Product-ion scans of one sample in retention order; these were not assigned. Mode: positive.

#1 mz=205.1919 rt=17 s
mass  INTENSITY
130.1226  1000
205.1926  678
99.0461  113
131.1282  111
158.1347  87
102.0572  76
110.0286  66
146.0557  56
120.0813  54
135.0909  52
142.0492  50
168.0845  50
129.1177  48
155.0183  48
160.0619  48
112.1078  46
120.0630  46
112.0472  44
122.9240  42
141.0963  38
132.1389  36
170.0451  32
129.0672  28
145.0480  28
90.9736  26

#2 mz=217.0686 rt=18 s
mass  INTENSITY
217.0687  1000
86.0978  68
188.0416  65
118.0848  43
128.1099  43
147.1173  29
158.0950  29
143.1169  28
201.0869  28
130.0884  26
142.0370  26
207.1986  26
129.0995  26
184.0125  24
198.1250  24
190.1200  23
84.0804  22
172.0338  22
201.1212  22
84.0437  22
85.9504  22
95.0639  20
192.1263  20
147.0520  19
165.0355  19
103.0540  19
112.1114  19
138.0563  19

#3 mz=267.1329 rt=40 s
mass  INTENSITY
152.0556  1000
137.0450  321
120.0787  305
120.0465  256
267.1353  213
167.0927  171
265.1019  138
235.0567  131
228.1276  111
225.0732  108
217.0777  105
237.9963  105
226.0996  102
123.0440  98
153.0625  98
182.0817  98
251.1613  98
84.0768  95
152.9820  92
245.0131  92
87.1018  89
110.9751  89
202.1374  89
213.9750  89
113.9629  85
167.0442  85
239.1113  82
249.0678  82

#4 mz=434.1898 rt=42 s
mass  INTENSITY
434.1893  1000
169.0975  133
432.2021  88
323.1609  68
201.0730  59
186.0853  53
166.0844  51
183.1146  51
354.1585  38
127.0935  38
316.1364  38
301.1733  37
374.1802  36
218.0942  35
120.0815  33
257.1994  33
325.1526  32
376.1626  32
432.2460  32
341.9784  31
347.1533  30
235.0648  30
128.0892  29
173.0369  28
174.0726  27
299.1523  27
322.1646  27
376.1304  27

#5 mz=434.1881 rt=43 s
mass  INTENSITY
434.1889  1000
432.2465  108
201.0694  86
432.2878  64
169.0963  59
323.1622  59
246.1482  45
287.1722  43
336.1359  39
416.1739  39
217.1302  39
127.0877  38
414.1955  37
412.1079  36
325.1587  35
373.1690  35
250.1709  32
415.1250  32
432.1399  32
142.1215  31
270.1200  29
152.0912  28
164.0648  28
167.0352  28
226.1564  28
84.0843  27
392.1721  27
239.1086  27

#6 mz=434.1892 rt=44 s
mass  INTENSITY
434.1890  1000
169.0956  112
289.1685  74
323.1579  58
201.0703  53
416.1728  50
392.1713  48
166.0869  42
363.1252  42
120.0819  39
241.1684  39
432.2034  39
185.0821  38
215.1400  38
252.1428  38
327.1456  38
306.1271  37
151.0886  35
197.1316  35
375.1371  34
230.1335  33
269.1028  33
285.1688  33
373.1919  33
165.0563  32
234.1120  31
350.2346  31
137.0516  30

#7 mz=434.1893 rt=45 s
mass  INTENSITY
434.1882  1000
201.0692  129
169.0977  77
392.1834  57
127.0881  55
266.1061  49
271.1378  49
146.1680  43
375.1725  41
216.0917  40
324.1651  40
151.0860  38
141.0662  38
254.1361  38
215.0941  37
131.9963  36
233.1481  34
308.1998  34
242.1521  33
291.1845  33
242.1018  32
413.2359  32
127.0428  31
244.0940  31
306.1287  31
139.0966  30
252.0893  30
254.9916  30

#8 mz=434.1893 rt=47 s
mass  INTENSITY
434.1909  1000
201.0694  130
169.0965  80
127.0883  64
289.1677  64
374.1624  59
272.1465  42
347.1529  36
392.1792  35
159.0604  28
215.0889  23
266.1020  21
323.1553  21
432.2085  21
394.1686  19
257.1949  19
324.1570  18
212.1587  17
220.1157  17
393.1787  17
271.1584  17
350.1672  16
252.0792  16
99.0577  15
144.0843  15
225.1717  15
291.1886  15
306.1227  15

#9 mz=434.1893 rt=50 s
mass  INTENSITY
434.1886  1000
201.0688  129
169.0969  127
127.0894  67
257.1959  60
323.1644  51
392.1711  48
432.2155  36
304.1108  36
235.0555  34
205.1071  33
183.1236  30
101.0739  28
231.1438  26
217.0685  25
375.1547  25
151.0901  24
351.1914  24
240.1686  23
129.0714  22
195.0806  22
150.0062  21
170.1014  21
266.1005  21
312.2147  21
158.0757  21
365.1514  21
406.0060  21

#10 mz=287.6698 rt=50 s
mass  INTENSITY
187.1437  1000
158.0932  407
86.0951  301
175.1191  301
284.1295  242
101.0694  212
279.1605  199
173.1318  191
195.0865  191
286.0999  174
215.1352  165
237.1523  148
126.0900  144
250.1600  144
277.1217  140
97.0284  136
130.0883  136
202.0488  136
87.1010  131
113.0708  131
125.0726  131
225.0063  131
153.0434  127
142.0890  123
213.1546  123
270.1489  123
188.1120  119
223.0531  119

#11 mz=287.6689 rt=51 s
mass  INTENSITY
187.1441  1000
215.1459  267
158.0896  261
212.1060  222
246.1608  190
229.1322  168
173.0930  162
114.0900  156
86.0598  151
143.1206  151
201.1188  151
286.1010  136
285.7015  131
175.1212  125
272.1577  114
141.1047  108
241.1383  108
219.1355  102
155.1209  94
199.1519  94
237.9830  94
177.0506  91
109.0307  88
154.0289  88
216.1425  88
138.0441  85
159.0749  85
189.1181  85

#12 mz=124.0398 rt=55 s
mass  INTENSITY
124.0400  1000
118.0330  53
81.0707  41

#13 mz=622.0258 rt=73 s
mass  INTENSITY
622.0295  1000
540.0057  198
475.9884  105
335.1438  78
147.1173  66
188.0661  66
393.9669  64
441.6640  63
292.9216  61
230.1259  59
353.1558  59
481.4241  59
493.1184  59
620.2928  59
110.0736  56
206.1086  56
348.0426  56
505.9858  56
344.0352  54
389.0334  54
147.0118  49
310.0831  49
415.9431  49
207.1077  47
215.0995  47
225.9151  46
289.9444  46
424.1073  46

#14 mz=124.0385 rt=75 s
mass  INTENSITY
124.0397  1000
105.9366  76
106.0059  67
84.9603  53

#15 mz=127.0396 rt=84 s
mass  INTENSITY
127.0396  1000
84.9609  429
102.9693  234
84.0444  128
99.0031  78
113.0109  60
115.0278  53

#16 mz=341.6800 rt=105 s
mass  INTENSITY
341.6806  1000
86.0968  622
110.0714  136
324.1283  82
319.1718  71
306.1211  70
318.6804  57
171.1143  55
267.1075  52
87.0995  40
276.1337  35
221.1062  34
262.1388  25
156.0769  25
332.6794  23
249.0955  23
229.1203  23
253.0939  22
339.6892  22
252.1086  21
136.0772  20
143.1180  20
132.1046  20
340.1549  19
194.0933  19
270.1161  19
331.1786  18
224.1140  17

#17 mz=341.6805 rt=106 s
mass  INTENSITY
341.6809  1000
86.0973  526
110.0710  158
324.1339  79
171.1132  67
318.6768  60
306.1223  53
319.1711  49
132.1022  36
253.0933  35
87.0997  35
143.1172  31
267.1084  29
249.0997  26
252.1087  26
333.1672  22
87.0552  20
246.1400  20
327.1792  19
129.1009  19
136.0788  18
276.1364  17
325.1355  17
250.0815  16
288.1126  16
186.1206  14
175.1180  14
285.1390  14

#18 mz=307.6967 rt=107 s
mass  INTENSITY
86.0969  1000
272.1723  393
175.1186  195
199.1800  178
306.1446  142
221.1023  115
173.1280  112
225.1219  107
204.1322  102
301.1877  102
273.1767  100
261.1575  99
120.0796  98
129.1013  92
201.1235  90
87.1011  89
120.0636  80
227.1709  78
110.0716  77
130.0868  73
147.1158  73
267.1117  73
215.1401  72
268.1167  71
187.1457  66
194.1403  65
274.1798  65
104.0535  57

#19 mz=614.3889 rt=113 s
mass  INTENSITY
614.3870  1000
215.1395  233
217.0824  139
136.0780  106
313.2306  106
612.2831  105
611.3074  104
288.1283  94
201.1219  92
132.1009  86
385.0853  81
225.1110  79
611.2585  79
612.3423  78
245.0704  76
595.2469  76
84.0823  75
185.1293  72
224.1062  68
187.1058  65
258.1491  65
400.2564  65
500.2624  64
612.2368  63
242.1489  62
272.1656  62
199.0697  60
129.1071  59

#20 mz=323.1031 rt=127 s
mass  INTENSITY
191.0846  1000
162.0554  660
303.1371  307
120.0469  115
114.0574  115
120.0840  103
166.0848  103
223.1060  99
86.0961  84
103.0214  84
192.0888  77
132.0508  75
321.1407  61
185.1258  55
163.0610  52
114.0373  52
174.0603  50
277.1750  46
202.1061  42
132.1050  39
184.1019  39
99.0545  37
153.0912  35
136.0767  32
173.0702  32
159.0565  32
304.1371  32
243.1178  30

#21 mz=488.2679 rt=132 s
mass  INTENSITY
229.1549  1000
86.0966  961
187.1063  938
486.3000  861
215.1389  761
229.1189  677
358.1595  507
120.0822  461
468.2835  438
197.1261  431
147.0800  400
197.0430  400
159.0741  392
485.2278  392
120.0659  384
143.1201  377
486.1973  369
171.1513  361
329.0963  354
173.0989  338
229.0777  338
288.2020  338
294.2282  338
188.0733  331
158.0607  323
247.1326  323
136.0762  315
227.1781  315

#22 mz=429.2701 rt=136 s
mass  INTENSITY
215.1398  1000
229.1567  731
120.0823  273
173.1260  212
136.0742  193
110.0715  191
429.2697  155
86.0938  151
202.0948  143
216.1440  143
84.0805  126
200.1373  122
132.1061  120
314.7001  110
175.1165  106
104.0528  104
261.1526  104
185.1642  102
320.1362  96
427.1716  96
364.1864  92
199.1087  90
219.1326  90
229.1212  90
376.1243  88
171.1129  86
214.9585  83
269.1310  83

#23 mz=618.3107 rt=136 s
mass  INTENSITY
618.3066  1000
86.0960  620
287.1020  558
230.0802  500
616.3238  491
243.1356  447
202.0853  425
615.3307  407
201.1183  376
358.2089  367
279.1370  345
393.9651  332
616.2604  301
215.1442  296
233.1507  296
477.1920  274
615.2562  265
614.9485  252
213.0517  248
275.1227  239
214.0523  234
227.9620  221
246.1678  221
183.1068  217
470.1880  217
157.1334  212
136.0772  208
224.1337  203

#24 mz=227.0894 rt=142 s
mass  INTENSITY
227.0896  1000
121.1017  147
209.1181  96
163.1104  83
182.1268  55
169.0773  42
205.9596  42
178.0986  38
122.1037  32
164.1148  30
193.0212  30
209.1564  30
211.0569  30
203.0742  28
204.0532  28
130.0265  25
149.0957  25
166.0921  25
186.0459  25
191.1183  25
124.0356  24
173.0937  24
213.0458  23
177.0265  21
181.1120  17
217.0912  17
118.0269  15
194.1843  14

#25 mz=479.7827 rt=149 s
mass  INTENSITY
479.7816  1000
213.1595  506
185.1653  384
86.0974  365
229.1192  132
187.1459  116
120.0806  113
136.0761  99
215.1382  91
201.1227  89
300.1575  86
147.1113  82
129.1016  76
187.0722  75
478.2639  74
474.2806  73
159.0936  73
159.0794  70
447.2504  62
417.2029  58
110.0738  55
186.1649  52
272.1568  51
460.2768  51
477.3176  48
185.0860  48
477.2357  47
240.1331  46

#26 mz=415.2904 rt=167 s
mass  INTENSITY
86.0975  1000
415.2914  412
132.1017  364
157.1357  359
221.1275  342
284.1989  333
110.0730  305
227.1769  305
215.1440  266
120.0836  244
231.1681  244
413.2638  244
298.2119  241
199.1780  227
396.1922  224
189.1251  202
201.1218  202
185.1356  199
118.0881  190
406.7265  179
211.1356  160
337.1001  160
396.1111  160
357.2003  157
159.0943  148
187.1137  148
249.1185  146
171.1148  143

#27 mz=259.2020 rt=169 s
mass  INTENSITY
86.0983  1000
259.1989  618
146.1180  417
160.1312  217
126.0961  152
164.0950  110
137.9910  94
147.1221  88
185.1781  88
165.0717  86
200.0800  86
251.7676  80
131.0966  75
202.0837  75
211.0744  67
254.0972  67
118.0639  64
120.0817  64
180.1014  64
191.0802  64
236.1214  64
212.1171  61
147.0749  59
191.1414  59
242.0443  59
166.0893  56
94.0643  53
184.1386  53

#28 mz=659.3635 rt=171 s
mass  INTENSITY
659.3621  1000
215.1378  372
136.0764  364
201.1238  353
187.1047  270
86.0983  251
657.3447  245
440.2518  202
656.9564  200
212.0994  177
311.2146  177
159.0917  168
657.3858  157
232.1163  153
229.1383  149
300.1535  143
470.1850  143
173.1287  140
149.0541  138
657.7944  138
379.1534  136
656.3188  136
643.2570  130
656.4121  130
215.1019  128
242.1487  125
656.3714  125
226.1190  121

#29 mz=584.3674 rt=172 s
mass  INTENSITY
229.1555  1000
584.3698  675
86.0957  207
227.1787  179
199.1778  159
411.2957  152
181.0987  133
136.0750  118
229.1221  117
132.1025  113
581.3187  109
582.3031  107
358.1912  101
356.2195  97
120.0790  91
581.2712  87
209.0922  84
185.1233  79
215.1340  73
228.1791  72
201.0858  69
187.1456  66
159.0856  65
197.1405  65
104.0534  63
230.1594  61
185.0956  59
328.2232  59

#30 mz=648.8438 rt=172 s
mass  INTENSITY
648.8453  1000
86.0977  408
646.3379  364
647.3322  314
244.0939  310
229.1551  286
157.1323  280
645.3260  229
185.1638  219
199.1086  203
415.1966  195
215.1379  193
129.1047  169
120.0789  165
221.1286  163
235.1146  159
646.8193  155
143.1215  151
110.0709  147
185.1292  143
645.8190  143
468.2014  141
171.0754  139
286.1437  133
639.8294  129
640.2922  127
294.1492  123
216.0665  121

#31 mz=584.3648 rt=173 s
mass  INTENSITY
229.1546  1000
86.0967  825
584.3637  803
187.1445  742
120.0777  332
201.1249  330
136.0773  278
130.0866  269
230.0772  265
227.1728  258
344.1201  253
215.1407  242
159.0927  231
581.2886  215
581.8233  204
209.0892  195
173.0925  182
213.1586  177
185.1268  166
228.1329  166
147.1116  152
298.2129  150
581.3372  150
286.1447  148
411.2967  148
129.1066  144
235.1113  144
226.1193  141

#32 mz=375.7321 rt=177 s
mass  INTENSITY
120.0804  1000
86.0973  509
263.1407  431
375.7361  396
129.1017  317
374.2121  150
233.1686  147
374.1645  140
302.2004  130
346.1227  130
121.0854  120
231.1505  120
302.7031  112
233.0980  102
84.0469  97
133.1059  92
275.0843  92
261.1629  90
239.1535  87
365.1986  87
133.0473  85
200.0357  85
220.1394  85
251.0761  85
183.1410  82
187.1069  82
356.1204  82
341.1352  80

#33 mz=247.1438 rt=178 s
mass  INTENSITY
247.1435  1000
219.1574  193
226.0766  144
120.0864  121
135.0839  115
174.1300  108
182.9711  102
141.0152  98
230.0767  79
175.0820  72
189.1126  72
191.0229  72
236.0691  72
95.0683  66
242.0654  66
203.1257  62

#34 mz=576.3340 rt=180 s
mass  INTENSITY
201.1225  1000
120.0795  715
173.1281  619
86.0967  559
462.2583  537
229.1526  456
573.2881  456
215.1384  400
316.1825  385
147.1133  382
136.0761  337
326.1783  278
183.1501  263
463.2639  248
229.1134  245
185.0891  237
358.1384  222
167.0831  215
240.1325  215
567.2869  215
574.3474  215
357.7015  211
212.0957  207
230.1559  204
343.1554  200
574.2396  196
173.0977  193
174.1311  193

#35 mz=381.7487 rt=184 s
mass  INTENSITY
120.0801  1000
381.7525  939
86.0978  345
380.1995  337
133.1040  269
221.1292  254
303.1454  212
170.0607  208
177.0663  197
360.1612  189
372.7524  186
215.1415  182
285.9427  178
302.1680  174
121.0825  170
299.2427  170
175.1229  159
249.1158  159
380.1609  159
166.0870  155
305.1839  155
132.1024  151
348.8470  148
326.1960  144
379.2215  144
187.1136  140
228.1211  140
237.1358  133

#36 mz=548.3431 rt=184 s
mass  INTENSITY
548.3422  1000
213.1623  967
185.1666  525
120.0803  505
237.1225  420
219.1501  349
86.0987  332
214.1641  309
459.2988  254
312.2326  241
229.1577  221
336.1872  208
198.0993  178
546.3160  173
247.1355  171
244.0987  161
121.0832  153
526.5107  153
132.0841  141
301.1768  141
103.0552  138
337.1914  131
545.2376  128
288.1221  123
360.2034  123
428.2040  123
235.1004  121
315.1194  121

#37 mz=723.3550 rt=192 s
mass  INTENSITY
723.3546  1000
120.0804  356
721.6302  315
245.0774  306
86.0979  276
217.0822  239
244.1313  232
136.0751  216
298.1420  193
201.1238  191
720.3907  184
721.3443  184
344.1646  170
471.2431  170
592.2644  168
720.3256  166
720.2771  159
345.1434  149
207.0770  147
312.1901  145
221.1281  138
185.1306  136
392.1782  136
246.0795  133
129.1027  129
130.0689  129
233.1515  126
277.1511  126

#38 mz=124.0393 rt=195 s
mass  INTENSITY
124.0403  1000
123.0564  783
124.0675  121
124.0900  65

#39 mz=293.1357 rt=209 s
mass  INTENSITY
293.1355  1000
291.1060  82
165.1318  76
133.0510  70
93.0735  66
162.0311  66
225.1089  66
121.1022  64
282.1439  64
275.2646  62
232.1215  58
151.1061  56
219.1356  56
260.1284  56
214.1268  53
245.1543  51
252.0354  51
145.0656  49
144.0865  47
164.1161  47
232.1083  47
209.1154  45
96.0437  43
107.0744  41
276.1704  41
149.1276  39
217.0871  39
229.0037  39

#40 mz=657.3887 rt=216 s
mass  INTENSITY
657.3939  1000
143.1183  534
120.0816  466
129.1037  421
655.3854  303
302.1358  299
243.1345  290
272.1691  285
173.1269  281
187.1095  262
186.1236  249
229.1132  249
519.2745  249
342.2030  235
130.0849  231
201.1209  226
491.2685  222
171.1150  217
279.1814  217
86.0974  213
155.1295  213
309.1108  213
325.2164  208
343.1587  208
655.3336  208
185.1604  204
654.3074  204
164.0720  199

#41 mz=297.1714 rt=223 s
mass  INTENSITY
297.1693  1000
126.0925  594
285.1616  322
125.0827  221
271.1438  211
83.0842  164
164.0717  154
269.1317  154
124.0754  128
212.1322  128
225.1382  91
283.1437  85
198.1118  83
211.1245  78
286.1614  73
127.0939  70
284.1524  65
226.1337  63
151.0222  60
235.0850  60
270.1379  60
136.0757  58
141.1012  55
151.1290  55
134.0931  51
110.0715  50
209.1073  48
295.1624  48

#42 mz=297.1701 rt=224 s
mass  INTENSITY
297.1716  1000
124.0777  695
126.0914  603
125.0827  327
211.1235  295
282.7974  240
225.1407  215
285.1551  160
83.0854  157
124.0514  141
211.1461  131
239.1548  131
286.1373  122
230.0194  115
232.0887  115
237.1070  115
123.0849  109
197.1137  109
287.1405  109
277.1376  106
237.2515  103
282.1547  103
268.1252  99
107.0472  96
110.0598  96
207.0915  96
161.1308  90
179.0021  90

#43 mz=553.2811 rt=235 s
mass  INTENSITY
553.2802  1000
187.1475  323
455.3102  265
97.0646  242
173.1313  232
437.3017  232
213.1644  229
551.2496  225
120.0823  203
175.1458  203
86.0968  196
185.1346  193
231.0932  193
159.1188  180
161.0941  170
131.0814  160
419.2875  160
109.0989  157
336.1523  157
245.1377  154
458.7329  154
201.1637  150
133.1018  144
157.1008  144
208.0481  144
146.1014  141
170.1069  141
199.1443  141

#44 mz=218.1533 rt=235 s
mass  INTENSITY
218.1532  1000
188.1512  199
148.0937  143
119.0386  127
146.0325  116
144.0749  108
135.0654  96
130.0235  92
80.9492  88
161.0818  84
147.9895  80
177.0051  76

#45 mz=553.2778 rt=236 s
mass  INTENSITY
553.2809  1000
455.3109  270
173.1357  247
199.1474  233
535.2763  219
551.2808  213
437.3014  205
180.1006  165
161.1295  162
436.1729  151
536.2760  151
145.1003  145
438.2945  142
546.8996  142
202.1388  136
121.1028  134
86.0975  131
120.0852  131
147.1166  128
541.2543  125
300.1783  122
551.7223  122
395.6552  119
498.2724  119
146.1219  116
213.1604  116
215.1394  116
550.7332  116

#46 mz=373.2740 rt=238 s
mass  INTENSITY
355.2620  1000
157.1012  686
219.1749  551
145.1009  517
274.1632  517
86.0986  506
172.1196  483
175.1461  461
305.1155  427
239.1470  405
123.0406  382
147.1189  382
206.1170  382
149.1385  371
253.0782  371
229.1635  360
293.2157  348
356.2630  348
104.0504  337
121.0785  337
246.1516  337
315.1473  337
371.2460  337
303.2367  326
359.2559  326
129.0703  315
240.0253  315
312.2218  303

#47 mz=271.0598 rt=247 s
mass  INTENSITY
271.0621  1000
153.0204  146
269.0457  140
96.0646  106
195.0720  106
241.0462  106
226.1424  97
156.0738  91
203.0606  89
205.1046  86
217.0654  83
225.0753  80
185.0653  77
121.0305  74
145.9632  71
157.1010  69
236.0830  66
139.9796  63
213.9781  63
95.0588  57
110.0948  51
120.0817  51
226.0587  51
116.0536  49
197.0636  49

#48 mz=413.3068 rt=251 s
mass  INTENSITY
413.3103  1000
136.0727  276
411.2338  276
141.0896  269
393.1500  245
157.1013  195
395.2559  191
243.2080  179
251.1839  179
155.0895  175
145.0680  156
95.0860  144
411.2929  144
255.1691  140
396.2991  140
175.1301  136
186.1357  132
256.2164  125
199.1432  121
260.1844  121
295.1754  121
394.2698  121
111.1189  117
324.0801  117
396.1962  117
152.1106  113
167.9645  113
221.1588  113

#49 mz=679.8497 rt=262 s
mass  INTENSITY
679.8486  1000
217.1366  188
245.1246  154
129.1027  112
652.9572  100
652.2920  92
120.0811  88
261.1601  86
218.1385  85
494.2411  83
647.9937  83
472.2598  81
259.1350  80
197.1268  76
363.1776  76
136.0812  75
381.3568  75
466.2520  71
330.1902  70
303.1316  66
375.2071  64
644.2534  64
670.2444  64
673.3620  64
169.1339  63
359.1833  63
630.3433  63
518.2532  61

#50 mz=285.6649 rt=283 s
mass  INTENSITY
224.1263  1000
233.1306  797
215.1198  642
272.1552  583
274.1562  568
242.1343  475
260.1465  344
251.1420  307
283.1629  169
263.1551  158
206.1145  152
191.1062  121
209.1168  96
109.1028  90
254.1511  87
187.1147  79
178.0945  75
269.1540  74
159.1198  72
203.0584  70
273.2216  68
193.1064  67
211.1199  67
250.1637  67
271.1216  67
216.1188  64
117.0697  63
219.1345  62

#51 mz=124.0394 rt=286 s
mass  INTENSITY
124.0390  1000
79.0556  43

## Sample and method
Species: Mus musculus
MS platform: Bruker impact HD (Q-TOF)
Preparation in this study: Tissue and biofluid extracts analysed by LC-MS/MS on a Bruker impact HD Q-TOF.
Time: embryonic day 17.5
Treatment: poly(I:C) (maternal immune stimulation)
Data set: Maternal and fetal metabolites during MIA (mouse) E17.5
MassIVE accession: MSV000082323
